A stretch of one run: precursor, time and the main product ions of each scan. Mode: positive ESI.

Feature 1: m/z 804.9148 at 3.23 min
70.0299 9
84.0476 6
120.0527 7
129.0753 15
136.0491 8
166.0633 13
169.1109 7
183.1288 6
197.1088 7
209.0733 7
226.1370 10
240.1181 9
244.1125 8
263.1241 100
264.1281 16
326.1609 8
341.1721 8
351.1934 17
371.1670 6
379.1899 12
389.1769 15
392.1756 6
478.2589 9
588.2980 7
633.3091 7
714.3828 6
802.9453 12
804.9117 50

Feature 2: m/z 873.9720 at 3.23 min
183.1280 6
263.1242 8
266.0991 15
289.1484 5
351.1933 58
352.1967 11
379.1891 40
380.1934 9
417.2515 4
426.1729 3
450.2661 17
451.2701 5
478.2616 43
479.2645 11
489.2337 4
521.7739 5
525.2457 4
578.7941 4
579.2958 3
591.3486 9
592.3508 3
635.3373 3
635.8397 3
644.3840 7
759.4122 3
865.4569 5
865.9586 4
873.9719 100

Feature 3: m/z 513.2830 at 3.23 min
70.0299 17
72.0462 7
84.0115 5
86.0638 6
120.0526 19
126.0276 6
129.0755 6
136.0499 6
171.1269 32
195.0935 9
199.1237 10
209.0735 6
217.1155 17
227.0856 8
229.1373 5
245.0981 100
246.1023 14
342.1713 31
343.1731 7
355.1522 5
358.2046 9
427.2643 14
428.2645 5
455.2600 31
456.2631 12
472.2880 15
473.2888 6
486.2676 7

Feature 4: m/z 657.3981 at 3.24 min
70.0299 5
126.0273 3
169.1109 5
171.1271 10
195.0928 4
197.1085 6
199.1246 15
201.1035 3
263.1244 61
264.1275 10
360.1826 100
361.1856 25
362.1880 3
459.2546 3

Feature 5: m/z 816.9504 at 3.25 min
70.0304 4
175.0970 9
183.1287 14
211.1258 4
230.0970 4
263.1247 6
266.0989 23
303.2034 5
326.1951 5
327.1925 4
351.1931 95
352.1964 20
360.1827 4
379.1897 62
380.1922 14
450.2657 30
451.2674 7
464.7491 6
478.2621 59
479.2648 19
521.7692 5
530.3385 10
591.3489 11
592.3521 4
627.8492 4
628.3527 4
645.3681 4
816.9494 100

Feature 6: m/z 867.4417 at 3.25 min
101.0406 5
230.0966 35
231.0992 4
263.1248 4
297.1069 10
298.1067 11
315.1345 4
343.1877 11
351.1931 3
398.1761 4
426.1711 100
427.1744 24
428.1766 4
497.2469 15
498.2494 4
525.2429 62
526.2455 20
527.2487 4
638.3300 14
639.3332 6

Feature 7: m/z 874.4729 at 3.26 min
70.0302 6
86.0636 6
120.0528 6
136.0492 6
155.0581 6
171.0541 5
183.1277 13
226.1022 5
230.0972 6
244.1128 7
263.1245 23
266.0999 15
289.1479 7
341.1737 9
351.1932 73
352.1963 15
379.1891 47
380.1924 12
426.1697 9
450.2661 20
451.2698 5
478.2621 43
479.2643 12
525.2440 10
526.2448 5
591.3500 10
644.3851 7
874.4719 100

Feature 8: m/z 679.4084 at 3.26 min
70.0301 5
116.0421 7
120.0529 3
136.0498 3
183.1284 4
189.0672 4
197.1086 4
211.1256 4
213.1048 100
214.1078 14
263.1244 17
375.1945 3
460.2866 3
638.3518 4

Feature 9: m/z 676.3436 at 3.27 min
70.0300 9
104.0231 6
116.0421 4
120.0530 10
129.0755 4
166.0636 10
169.1109 5
181.0763 6
189.0667 5
197.1090 5
201.0867 6
209.0737 6
213.1050 54
214.1081 6
217.1153 10
226.1377 13
229.0840 6
245.1124 7
263.1244 100
264.1274 18
326.1604 6
375.1937 6
376.1609 16
389.2105 5
460.2864 6
488.2836 5
633.3396 4
676.3425 12

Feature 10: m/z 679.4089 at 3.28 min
70.0301 9
104.0231 6
120.0530 9
129.0755 3
166.0635 11
169.1110 5
181.0758 6
189.0665 3
197.1085 5
201.0862 6
209.0732 6
213.1049 40
214.1079 5
217.1156 10
226.1376 15
229.0832 6
245.1127 6
263.1244 100
264.1275 19
326.1602 7
376.1610 16
377.1635 4
389.2111 6
588.3020 4
633.3397 3
676.3418 9
676.8428 10
677.3456 6

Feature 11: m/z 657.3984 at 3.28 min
70.0301 9
116.0421 18
120.0526 4
126.0279 3
129.0754 7
136.0502 4
167.0593 4
169.1115 7
171.1273 10
183.1285 3
195.0924 4
197.1084 9
199.1246 14
217.1149 14
226.1377 20
227.0850 19
245.1109 4
263.1244 58
264.1276 9
326.1592 5
340.1217 5
360.1823 100
361.1856 27
362.1892 3
389.2104 5
459.2545 4

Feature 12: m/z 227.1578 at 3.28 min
69.0351 10
72.0101 18
84.0482 4
85.0052 7
86.0641 90
96.0490 4
97.0350 4
98.0668 11
98.9459 4
106.9781 3
110.0424 4
111.9987 5
113.0049 9
114.0629 21
122.9942 6
124.9935 4
125.0448 4
126.0635 6
154.1353 100
156.1423 5
170.0825 4
181.0802 5
182.0619 4
182.1342 24
183.1335 5
199.1590 5
214.0394 9
227.1556 8

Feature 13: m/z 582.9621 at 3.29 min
70.0301 24
84.0482 6
86.0636 6
110.0423 23
120.0534 12
129.0753 22
136.0496 13
155.0598 7
166.0636 11
169.1111 24
181.0758 8
183.1289 6
197.1087 14
209.0733 6
217.1151 13
226.1373 26
229.1373 12
233.1108 6
245.1124 7
261.1072 8
263.1246 100
264.1273 19
266.1479 11
326.1602 12
371.6806 5
377.1841 9
395.1968 9
526.2442 9

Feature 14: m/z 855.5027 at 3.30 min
169.1111 3
197.1087 7
199.0882 4
263.1245 19
296.1844 7
298.1640 19
360.1828 100
361.1860 23
369.2411 6
395.2581 5
397.2375 36
398.2408 8
459.2553 5
468.3134 7
478.2986 6
496.3095 35
497.3127 10
855.5018 14

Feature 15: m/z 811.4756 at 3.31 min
155.0578 7
169.1111 6
197.1086 6
226.1376 6
254.1351 17
263.1248 25
264.1278 4
308.1856 4
325.2127 15
351.1935 4
353.2093 23
354.2117 5
360.1828 100
361.1856 25
362.1876 3
407.2587 4
424.2858 14
425.2882 4
452.2812 18
453.2841 5
459.2549 5
549.3368 3
811.4743 5

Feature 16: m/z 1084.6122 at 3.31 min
197.1089 6
230.0975 4
263.1250 14
296.1848 11
331.1498 7
341.1727 4
360.1830 100
361.1861 20
362.1884 3
395.2586 11
397.2367 5
430.2244 5
459.2549 7
496.3107 7
527.2799 4
608.3392 6
624.3713 4
626.3506 13
627.3535 5
707.4104 19
708.4107 9
725.4219 47
726.4225 21
727.4212 5
887.4698 4
1084.6116 15

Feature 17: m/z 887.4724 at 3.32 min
120.0529 4
136.0499 4
155.0580 7
183.1281 9
211.1259 7
233.1117 8
245.1123 4
252.1191 8
261.1087 10
268.1514 4
326.1965 4
337.2134 40
338.2166 7
365.2097 51
366.2130 10
408.1846 5
480.2779 54
481.2807 14
484.2886 3
505.2410 4
512.2840 5
562.2651 5
627.3505 10
628.3529 4
744.4104 7
772.4060 13
773.4094 6
887.4711 100

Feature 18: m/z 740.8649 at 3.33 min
70.0301 7
166.0633 9
167.0597 6
185.0712 10
209.0735 5
217.1154 21
218.1187 3
226.1379 15
233.0788 16
245.1124 12
261.0754 8
263.1244 100
264.1275 18
326.1606 5
374.1628 4
389.2107 5
392.1744 4
585.3381 3
588.3027 5
610.8201 10
611.3212 9
611.8228 4
633.3408 6
714.3841 14
715.3869 6

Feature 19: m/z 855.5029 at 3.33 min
169.1110 4
197.1086 8
199.0882 5
263.1245 21
264.1281 3
296.1842 8
298.1638 20
299.1669 3
360.1827 100
361.1859 22
369.2412 7
395.2579 5
397.2372 38
398.2405 8
459.2549 5
468.3131 7
478.2975 6
496.3091 34
497.3121 9
855.5018 13

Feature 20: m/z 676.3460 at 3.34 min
70.0300 10
104.0230 8
120.0529 15
166.0637 12
177.0806 7
189.0665 38
201.0867 7
205.0784 8
213.1051 33
217.1152 11
226.1379 14
245.1118 8
245.1491 7
263.1245 100
264.1274 17
273.1456 16
318.1700 9
347.1982 14
375.1944 28
376.1610 14
376.1951 8
386.2359 10
443.2607 7
460.2867 39
461.2903 12
488.2823 29
489.2863 9
676.3500 9

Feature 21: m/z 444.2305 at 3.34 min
70.0302 36
86.0638 8
116.0422 100
117.0458 6
120.0529 19
127.0592 9
136.0499 26
155.0577 51
183.1281 41
184.1312 7
204.1201 7
211.1251 12
217.1152 25
233.1116 26
240.1543 11
245.1122 22
252.1187 17
261.1082 29
290.1378 7
301.1784 10
302.1375 12
318.1326 9
337.2133 30
365.2089 10
387.1945 7
399.1946 12
408.1846 15
415.1914 6

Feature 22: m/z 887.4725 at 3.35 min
120.0529 4
136.0499 4
155.0577 7
183.1282 9
211.1257 7
233.1117 8
245.1129 4
252.1190 8
261.1086 10
268.1520 5
326.1968 4
337.2134 39
338.2163 7
365.2098 50
366.2127 10
383.2210 7
408.1845 5
480.2778 57
481.2803 15
505.2413 4
512.2840 5
562.2641 4
627.3503 12
628.3541 4
744.4111 7
772.4060 14
773.4102 6
887.4715 100

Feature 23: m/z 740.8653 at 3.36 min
70.0301 7
120.0533 3
166.0634 9
167.0598 5
185.0714 10
209.0737 5
217.1152 22
218.1188 3
226.1376 16
233.0786 15
245.1125 12
261.0753 8
263.1244 100
264.1272 19
326.1599 6
351.1926 8
374.1622 4
379.1889 5
389.2102 5
392.1741 3
478.2619 5
588.3026 4
610.8190 9
611.3214 7
633.3411 5
714.3839 13
715.3873 6

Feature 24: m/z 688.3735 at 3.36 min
70.0302 11
116.0422 23
155.0576 6
169.1111 100
170.1142 11
197.1088 24
263.1245 5
302.1374 5
310.1281 5
310.2015 7
338.1245 61
339.1276 11
367.2242 5
385.2141 5
409.2012 53
410.2045 12
410.2422 6
437.1973 73
438.2004 21
470.2695 4
550.2847 15
551.2877 5
568.3325 15
568.8334 10
573.3123 12
574.3160 6
607.3078 8
683.3992 8

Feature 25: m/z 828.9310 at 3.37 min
115.0580 5
120.0525 3
147.0517 3
198.1040 3
209.0731 5
226.1015 18
244.1133 26
245.1150 5
323.1596 7
341.1718 100
342.1747 20
343.1766 3
395.2218 7
406.2016 7
434.1974 20
435.2009 5
436.2495 7
488.2470 6
526.2667 12
527.2688 4
531.2537 8
616.3449 6
644.3404 11
645.3435 10
646.3449 4
673.3384 24
674.3410 10
675.3422 3

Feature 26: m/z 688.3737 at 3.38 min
70.0301 11
116.0422 23
155.0574 6
169.1113 100
170.1148 11
197.1088 25
229.1385 4
241.0664 5
263.1247 6
302.1371 5
310.2005 6
338.1248 60
339.1277 11
367.2242 5
385.2142 5
409.2015 52
410.2046 13
410.2426 7
437.1972 73
438.2008 19
550.2858 13
551.2880 5
568.3329 11
568.8354 10
573.3126 12
574.3181 5
607.3071 7
683.3992 6

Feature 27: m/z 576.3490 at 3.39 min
70.0302 17
86.0641 36
127.0595 7
155.0581 15
183.1282 32
211.1257 22
231.1533 48
232.1553 7
263.1247 6
331.1824 9
342.1927 18
342.6948 8
356.1911 12
390.7217 42
391.2231 22
404.7197 100
405.2214 52
405.7219 16
410.2446 13
441.2999 7
447.2661 25
447.7668 18
461.2654 30
461.7651 17
462.2666 6
517.8060 8
518.3088 7
574.3563 34

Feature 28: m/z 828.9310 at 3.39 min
115.0584 5
147.0522 3
183.1288 3
198.1042 3
209.0734 5
226.1014 17
244.1134 26
245.1142 5
323.1610 7
341.1720 100
342.1746 19
395.2216 7
406.2023 7
408.2542 3
434.1978 21
435.2004 5
436.2495 7
488.2463 6
526.2671 11
527.2699 4
531.2534 9
616.3441 6
644.3405 9
645.3439 10
646.3461 4
673.3393 23
674.3423 10
675.3412 4

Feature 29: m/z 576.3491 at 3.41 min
70.0301 24
86.0640 44
127.0595 8
155.0578 21
183.1280 40
211.1250 25
229.1368 13
231.1532 56
232.1562 9
263.1234 10
331.1816 12
342.1933 21
342.6946 8
356.1908 15
390.7212 53
391.2223 27
391.7235 10
404.7190 100
405.2206 58
405.7231 18
410.2444 16
441.3001 8
447.2650 29
447.7664 18
461.2637 32
461.7661 19
467.2687 8
574.3562 17

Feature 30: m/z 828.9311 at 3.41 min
115.0580 5
198.1036 4
209.0736 5
226.1012 17
244.1131 26
245.1142 4
296.1476 3
323.1601 7
341.1718 100
342.1743 21
343.1775 3
395.2214 7
406.2010 7
408.2525 3
434.1973 21
435.2007 5
436.2495 6
488.2455 6
526.2671 11
527.2701 3
531.2536 8
616.3446 6
644.3395 10
645.3440 11
646.3447 4
673.3388 23
674.3419 10
675.3419 4

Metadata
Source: Propionibacterium sp.
Acquired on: impact HD
Sample: material: culture extract of skin isolate; extract: SPE HLB, 100% MeOH elution; setting: human skin isolate; medium: TSB
Title: Human Skin Microbiome Isolates
